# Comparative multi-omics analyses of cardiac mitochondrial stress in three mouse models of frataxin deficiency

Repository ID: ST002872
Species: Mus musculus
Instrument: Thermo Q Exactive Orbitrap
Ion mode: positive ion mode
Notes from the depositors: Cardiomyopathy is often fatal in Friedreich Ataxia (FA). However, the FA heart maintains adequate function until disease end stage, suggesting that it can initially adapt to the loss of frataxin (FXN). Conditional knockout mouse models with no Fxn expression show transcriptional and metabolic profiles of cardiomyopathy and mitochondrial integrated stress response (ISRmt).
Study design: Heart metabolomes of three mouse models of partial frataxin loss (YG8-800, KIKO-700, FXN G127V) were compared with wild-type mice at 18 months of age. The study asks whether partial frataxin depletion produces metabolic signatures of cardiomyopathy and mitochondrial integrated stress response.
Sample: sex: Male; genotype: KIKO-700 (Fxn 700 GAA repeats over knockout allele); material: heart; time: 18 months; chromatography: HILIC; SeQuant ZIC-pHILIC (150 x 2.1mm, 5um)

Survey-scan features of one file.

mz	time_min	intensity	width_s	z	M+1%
334.090	12.55	2.5e4	9	-	-
212.106	12.55	2.4e4	19	-	-
126.055	12.57	2.0e5	411	-	-
195.003	12.57	1.2e5	29	-	-
425.045	12.57	8.5e4	13	-	-
226.038	12.57	5.1e4	11	-	-
247.048	12.57	4.4e4	14	-	-
113.035	12.57	3.2e4	354	-	-
401.061	12.57	3.1e4	10	-	-
140.011	12.59	3.4e5	15	-	-
300.085	12.59	2.8e5	10	1	12
231.027	12.59	2.1e5	11	-	-
239.139	12.59	1.7e5	37	1	15
202.108	12.59	1.4e5	13	-	-
146.981	12.59	1.2e5	45	-	-
248.053	12.59	1.2e5	13	-	-
666.931	12.59	6.8e4	10	-	-
294.938	12.59	4.6e4	13	-	-
230.043	12.59	4.0e4	14	-	-
203.007	12.59	3.4e4	43	-	-
235.129	12.59	2.6e4	10	-	-
228.123	12.59	2.4e4	37	-	-
98.984	12.61	2.0e5	14	-	-
253.009	12.61	2.0e5	16	-	-
414.885	12.61	1.7e5	32	-	-
196.961	12.61	1.5e5	14	-	-
116.011	12.61	1.3e5	15	-	-
357.934	12.61	1.1e5	41	-	-
400.901	12.61	7.5e4	14	-	-
227.100	12.61	7.2e4	15	-	-
507.919	12.61	5.1e4	13	-	-
392.915	12.61	4.8e4	14	-	-
409.942	12.61	4.7e4	13	-	-
311.964	12.61	4.3e4	13	-	-
459.903	12.61	4.1e4	13	-	-
605.896	12.61	3.9e4	10	-	-
350.075	12.61	3.4e4	19	-	-
155.045	12.61	3.1e4	328	-	-
613.160	12.61	3.1e4	16	-	-
490.893	12.61	3.0e4	9	-	-
464.082	12.61	2.9e4	9	-	-
213.988	12.61	2.7e4	11	-	-
88.039	12.61	2.6e4	32	-	-
179.049	12.61	2.4e4	28	-	-
433.888	12.63	2.9e5	14	-	-
336.894	12.63	2.3e5	16	-	-
192.033	12.63	1.7e5	14	-	-
373.912	12.63	1.6e5	43	-	-
430.862	12.63	1.5e5	31	-	-
213.016	12.63	1.0e5	15	-	-
353.921	12.63	9.4e4	15	-	-
528.839	12.63	5.7e4	25	-	-
218.943	12.63	4.8e4	22	-	-
146.027	12.63	3.4e4	10	-	-
658.742	12.63	2.8e4	6	-	-
573.821	12.63	2.8e4	9	-	-
221.021	12.63	2.7e4	11	-	-
116.034	12.63	2.5e4	24	-	-
144.982	12.66	3.0e5	41	-	-
276.108	12.66	5.5e4	20	-	-
123.044	12.66	5.3e4	13	-	-
414.897	12.66	4.5e4	23	-	-
578.776	12.66	2.7e4	11	-	-
531.865	12.66	2.6e4	18	-	-
514.837	12.66	2.5e4	8	-	-
399.904	12.70	2.4e4	10	-	-
263.053	12.72	9.7e4	15	-	-
260.053	12.72	8.5e4	17	-	-
161.993	12.72	3.3e4	24	-	-
109.029	12.74	1.7e5	15	-	-
460.825	12.74	1.2e5	19	-	-
207.006	12.74	8.6e4	14	-	-
206.066	12.74	6.9e4	18	-	-
120.966	12.74	4.3e4	26	-	-
285.035	12.74	3.2e4	10	-	-
224.032	12.74	2.8e4	11	-	-
340.081	12.74	2.7e4	39	-	-
631.117	12.76	3.5e4	14	-	-
145.050	12.76	2.8e4	15	-	-
183.077	12.76	2.7e4	309	-	-
284.053	12.76	2.7e4	12	-	-
306.094	12.76	2.6e4	23	-	-
416.873	12.78	1.7e5	31	-	-
122.072	12.78	2.4e4	49	-	-
291.130	12.80	3.3e5	13	1	11
166.050	12.80	1.1e5	80	-	-
366.081	12.80	3.1e4	13	-	-
292.103	12.80	3.0e4	9	-	-
130.123	12.80	2.7e4	298	-	-
142.061	12.80	2.7e4	305	-	-
278.064	12.83	2.4e5	22	-	-
262.140	12.83	1.5e5	16	-	-
358.876	12.85	7.2e4	41	-	-
225.016	12.85	5.6e4	19	-	-
216.985	12.85	3.0e4	34	-	-
158.118	12.85	2.9e4	328	-	-
543.050	12.85	2.4e4	7	-	-
305.001	12.87	7.5e4	18	-	-
402.978	12.87	7.1e4	17	-	-
438.856	12.87	5.7e4	30	-	-
290.146	12.87	5.1e4	14	-	-
436.880	12.87	3.2e4	29	-	-
322.090	12.87	2.8e4	10	-	-
191.103	12.87	2.6e4	11	-	-
284.122	12.87	2.5e4	9	-	-
127.039	12.87	2.4e4	28	-	-
298.993	12.87	2.4e4	10	-	-
219.006	12.91	7.7e4	16	-	-
158.922	12.91	2.9e4	69	-	-
653.132	12.91	2.8e4	9	-	-
269.117	12.91	2.4e4	13	-	-
631.150	12.94	1.1e5	14	1	30
273.037	12.94	1.1e5	14	-	-
436.866	12.94	4.9e4	36	-	-
313.030	12.96	9.1e4	16	-	-
338.902	12.96	6.0e4	30	-	-
237.016	12.96	4.1e4	13	-	-
305.081	12.96	3.7e4	18	-	-
452.844	12.98	5.3e4	35	-	-
221.150	12.98	4.5e4	18	-	-
240.925	13.00	1.7e5	36	-	-
199.108	13.02	5.6e4	141	-	-
183.975	13.05	1.4e5	44	-	-
316.961	13.05	8.2e4	57	-	-
380.858	13.05	5.6e4	26	-	-
458.862	13.05	3.3e4	24	-	-
559.159	13.05	3.0e4	20	-	-
427.096	13.07	1.3e5	13	1	13
330.073	13.07	9.3e4	34	-	-
145.097	13.07	4.7e4	356	-	-
395.894	13.07	4.5e4	29	-	-
379.916	13.07	4.5e4	30	-	-
449.078	13.07	3.4e4	13	-	-
132.073	13.09	3.2e4	54	-	-
360.884	13.11	4.8e4	30	-	-
382.866	13.11	4.5e4	20	-	-
360.140	13.11	3.3e4	17	-	-
458.847	13.11	3.0e4	21	-	-
262.907	13.13	2.1e5	29	-	-
460.838	13.13	5.4e4	25	-	-
302.064	13.13	3.6e4	33	-	-
148.004	13.13	2.9e4	59	-	-
710.121	13.13	2.7e4	13	-	-
688.139	13.15	1.6e5	16	1	25
300.984	13.15	5.3e4	53	-	-
243.074	13.15	3.7e4	42	-	-
301.153	13.18	2.9e5	21	1	13
416.374	13.18	5.9e4	184	-	-
275.935	13.18	2.8e4	75	-	-
204.148	13.20	2.8e4	19	-	-
311.979	13.22	4.7e4	10	-	-
298.952	13.22	2.4e4	13	-	-
178.993	13.24	7.6e4	14	-	-
255.029	13.24	3.1e4	13	-	-
296.002	13.24	2.9e4	14	-	-
617.101	13.26	6.2e4	19	-	-
188.116	13.26	3.6e4	12	-	-
103.087	13.28	1.2e5	295	-	-
147.113	13.28	6.4e4	38	-	-
375.224	13.28	4.2e4	13	-	-
749.106	13.31	3.2e4	9	-	-
422.036	13.33	2.5e5	17	1	11
506.007	13.33	8.3e4	14	-	-
727.124	13.33	7.1e4	12	1	25
387.051	13.33	7.0e4	14	-	-
366.097	13.33	5.2e4	14	-	-
408.029	13.33	3.2e4	17	-	-
114.063	13.33	3.1e4	9	-	-
402.022	13.33	2.5e4	10	-	-
426.992	13.33	2.4e4	13	-	-
123.052	13.33	2.4e4	62	-	-
405.010	13.35	3.2e5	14	1	11
589.045	13.35	1.5e5	16	-	-
624.096	13.35	1.0e5	12	1	20
646.078	13.35	6.9e4	13	-	-
611.027	13.35	4.1e4	20	-	-
284.197	13.35	3.5e4	56	-	-
114.062	13.35	3.4e4	247	-	-
665.040	13.35	3.4e4	14	-	-
930.122	13.35	2.5e4	8	-	-
567.063	13.37	2.8e4	13	-	-
494.938	13.41	2.5e4	13	-	-
369.250	13.44	3.4e5	28	1	21
127.039	13.44	2.7e5	16	-	-
359.085	13.44	2.0e5	17	1	11
207.006	13.44	1.3e5	13	-	-
402.978	13.44	1.2e5	20	-	-
521.067	13.44	1.1e5	12	-	-
190.098	13.44	8.7e4	72	-	-
538.084	13.44	7.8e4	14	-	-
140.011	13.44	7.6e4	18	-	-
98.984	13.44	6.0e4	16	-	-
214.647	13.44	5.3e4	11	-	-
284.053	13.44	4.6e4	14	-	-
173.071	13.44	4.5e4	84	-	-
260.053	13.44	4.4e4	13	-	-
389.096	13.44	3.9e4	13	-	-
178.123	13.44	3.7e4	354	-	-
294.228	13.44	3.2e4	117	-	-
266.043	13.44	3.0e4	14	-	-
559.159	13.44	3.0e4	21	-	-
420.332	13.44	2.8e4	105	-	-
590.049	13.44	2.8e4	16	-	-
305.001	13.46	1.5e5	17	-	-
543.050	13.46	9.1e4	12	-	-
565.031	13.46	4.0e4	12	-	-
424.960	13.46	3.8e4	20	-	-
298.993	13.46	3.1e4	12	-	-
123.060	13.46	2.5e4	59	-	-
381.067	13.48	3.1e4	16	-	-
309.166	13.48	2.7e4	33	-	-
185.129	13.50	1.9e5	13	-	-
248.088	13.50	2.4e4	7	-	-
263.028	13.55	5.1e4	71	-	-
744.084	13.57	1.6e5	17	1	26
277.103	13.57	3.3e4	16	-	-
766.066	13.57	2.4e4	12	-	-
218.984	13.61	8.3e4	70	-	-
320.109	13.61	2.9e4	12	-	-
340.081	13.63	2.0e5	20	-	-
260.011	13.63	6.9e4	69	-	-
259.961	13.63	5.2e4	26	-	-
566.079	13.63	3.2e4	16	-	-
627.202	13.63	3.2e4	9	-	-
458.848	13.63	3.0e4	17	-	-
228.171	13.63	3.0e4	26	-	-
243.983	13.63	2.6e4	20	-	-
410.087	13.63	2.5e4	8	-	-
372.953	13.63	2.4e4	8	-	-
181.009	13.63	2.4e4	9	-	-
252.993	13.66	6.0e4	16	-	-
297.917	13.66	5.6e4	24	-	-
362.063	13.66	4.5e4	15	-	-
382.866	13.66	3.3e4	16	-	-
263.088	13.72	1.2e5	14	-	-
529.987	13.72	3.5e4	49	-	-
274.015	13.72	3.3e4	13	-	-
394.092	13.72	3.1e4	16	-	-
285.070	13.72	2.9e4	11	-	-
341.085	13.72	2.6e4	13	-	-
175.087	13.72	2.5e4	80	-	-
209.129	13.75	7.8e4	21	-	-
290.098	13.75	7.0e4	20	-	-
288.048	13.75	5.4e4	26	-	-
113.090	13.75	4.8e4	46	-	-
189.168	13.75	4.6e4	18	-	-
176.038	13.75	2.9e4	12	-	-
149.060	13.77	6.5e4	343	-	-
189.149	13.79	2.9e4	18	-	-
393.299	13.79	2.7e4	38	-	-
191.082	13.81	3.1e4	320	-	-
130.086	13.83	2.3e5	24	-	-
291.702	13.83	6.2e4	28	-	-
307.083	13.85	3.5e5	9	2	22
205.155	13.85	1.2e5	18	-	-
125.107	13.85	1.1e5	420	-	-
249.072	13.85	9.1e4	12	-	-
190.157	13.85	6.2e4	18	-	-
270.148	13.85	3.5e4	46	-	-
153.139	13.85	2.9e4	306	-	-
824.247	13.85	2.6e4	12	-	-
298.188	13.87	3.1e5	14	1	12
206.078	13.87	3.0e5	278	-	-
175.144	13.87	2.6e5	16	1	7
160.076	13.87	9.1e4	113	-	-
651.108	13.87	6.4e4	17	-	-
144.138	13.87	6.1e4	30	-	-
158.165	13.87	4.2e4	29	-	-
404.175	13.87	4.1e4	20	-	-
192.050	13.87	3.6e4	13	-	-
679.106	13.87	2.8e4	16	-	-
571.000	13.87	2.7e4	26	-	-
146.165	13.87	2.5e4	13	-	-
157.170	13.87	2.5e4	14	-	-
306.093	13.87	2.4e4	13	-	-
508.004	13.90	1.8e5	49	1	12
735.095	13.90	4.5e4	18	-	-
327.008	13.90	3.2e4	136	-	-
70.570	13.90	3.2e4	14	-	-
215.223	13.90	3.2e4	28	-	-
657.124	13.92	1.3e5	18	1	27
637.116	13.92	5.4e4	16	-	-
749.084	13.92	5.1e4	18	-	-
163.076	13.92	2.6e4	287	-	-
173.092	13.92	2.4e4	306	-	-
195.032	13.94	3.9e4	186	-	-
757.076	13.94	2.8e4	14	-	-
157.080	13.94	2.7e4	44	-	-
556.138	13.98	5.3e4	15	-	-
604.105	14.01	5.6e4	15	-	-
279.006	14.03	4.2e4	119	-	-
243.983	14.05	2.6e4	29	-	-
164.930	14.07	1.3e5	32	-	-
238.038	14.07	4.8e4	13	-	-
208.075	14.07	4.3e4	80	-	-
114.071	14.07	3.1e4	52	-	-
207.639	14.07	2.7e4	19	-	-
444.032	14.10	4.3e4	15	-	-
305.098	14.10	4.2e4	12	-	-
277.103	14.10	3.7e4	12	-	-
150.078	14.10	3.5e4	321	-	-
222.113	14.10	2.7e4	297	-	-
188.128	14.10	2.5e4	318	-	-
590.090	14.12	4.6e4	17	-	-
193.132	14.12	3.3e4	25	-	-
327.079	14.12	2.8e4	11	-	-
333.169	14.14	4.3e4	38	-	-
705.032	14.14	3.5e4	17	-	-
200.092	14.16	3.2e4	172	-	-
123.052	14.16	2.6e4	140	-	-
74.119	14.21	6.9e4	15	-	-
787.042	14.21	3.8e4	17	-	-
74.118	14.21	3.1e4	16	-	-
711.048	14.23	9.0e4	17	-	-
128.107	14.23	8.5e4	361	-	-
127.087	14.23	8.1e4	356	-	-
690.069	14.23	8.0e4	16	1	26
263.088	14.25	6.8e4	15	-	-
242.162	14.25	3.9e4	21	-	-
663.143	14.25	2.3e4	12	-	-
213.121	14.27	4.8e4	16	-	-
313.064	14.32	2.7e5	15	1	12
433.024	14.32	3.5e4	9	-	-
158.922	14.32	2.4e4	31	-	-
134.045	14.34	1.2e5	20	-	-
128.954	14.36	6.8e4	36	-	-
397.103	14.36	4.3e4	17	-	-
335.046	14.36	3.3e4	13	-	-
249.072	14.39	1.5e5	15	-	-
172.097	14.39	4.8e4	345	-	-
271.054	14.41	3.9e4	15	-	-
336.140	14.45	3.7e4	16	-	-
768.081	14.45	2.5e4	21	-	-
390.023	14.50	1.4e5	15	-	-
262.888	14.50	1.2e5	19	-	-
244.024	14.50	4.3e4	21	-	-
224.992	14.50	2.8e4	19	-	-
347.229	14.50	2.7e4	31	-	-
746.099	14.52	1.1e5	20	1	27
385.068	14.52	6.0e4	15	-	-
257.933	14.52	5.7e4	17	-	-
356.076	14.52	3.0e4	24	-	-
252.977	14.54	4.3e4	13	-	-
284.197	14.54	3.3e4	30	-	-
158.621	14.56	4.9e4	8	-	-
137.983	14.59	8.1e4	15	-	-
133.028	14.59	4.3e4	13	-	-
375.987	14.59	2.4e4	13	-	-
355.057	14.61	2.2e5	17	1	8
183.965	14.63	2.1e5	21	-	-
260.002	14.63	8.2e4	20	-	-
675.054	14.63	3.8e4	12	-	-
697.037	14.63	3.7e4	13	-	-
114.070	14.63	2.9e4	20	-	-
475.008	14.63	2.4e4	12	-	-
142.939	14.65	2.3e5	21	-	-
204.033	14.65	1.2e5	15	-	-
479.962	14.65	8.9e4	16	-	-
320.020	14.65	8.5e4	16	-	-
381.995	14.65	6.8e4	24	-	-
606.085	14.65	6.7e4	15	-	-
316.952	14.65	4.2e4	21	-	-
178.036	14.65	2.7e4	320	-	-
123.060	14.65	2.4e4	63	-	-
444.032	14.68	4.1e4	17	-	-
281.078	14.68	2.6e4	9	-	-
164.921	14.70	9.3e4	26	-	-
689.122	14.72	4.8e4	18	-	-
262.898	14.74	4.3e4	15	-	-
133.097	14.77	2.6e5	26	-	-
189.135	14.77	1.9e5	19	-	-
116.107	14.79	4.4e4	356	-	-
120.102	14.83	3.0e4	286	-	-
203.151	14.86	8.4e4	20	-	-
158.922	14.86	2.5e4	58	-	-
290.208	14.88	7.8e4	22	-	-
263.028	14.88	4.5e4	140	-	-
203.007	14.88	2.8e4	76	-	-
259.961	14.90	6.4e4	57	-	-
240.925	14.90	5.1e4	53	-	-
262.907	14.92	9.5e4	54	-	-
297.917	14.92	3.7e4	52	-	-
260.011	14.95	5.0e4	65	-	-
166.052	14.97	4.4e4	39	-	-
316.962	14.97	2.8e4	58	-	-
370.053	14.99	2.5e4	104	-	-
123.594	15.01	5.4e4	13	-	-
193.002	15.01	3.1e4	307	-	-
316.052	15.06	6.0e4	19	-	-
247.179	15.06	6.0e4	23	-	-
360.069	15.06	6.0e4	20	-	-
297.007	15.06	3.5e4	17	-	-
207.078	15.06	3.4e4	132	-	-
366.140	15.06	3.2e4	23	-	-
356.957	15.06	3.0e4	20	-	-
218.103	15.08	7.8e4	325	-	-
114.070	15.08	2.7e4	91	-	-
246.171	15.10	5.4e4	24	-	-
236.998	15.13	1.9e5	19	1	8
268.163	15.13	1.4e5	22	1	13
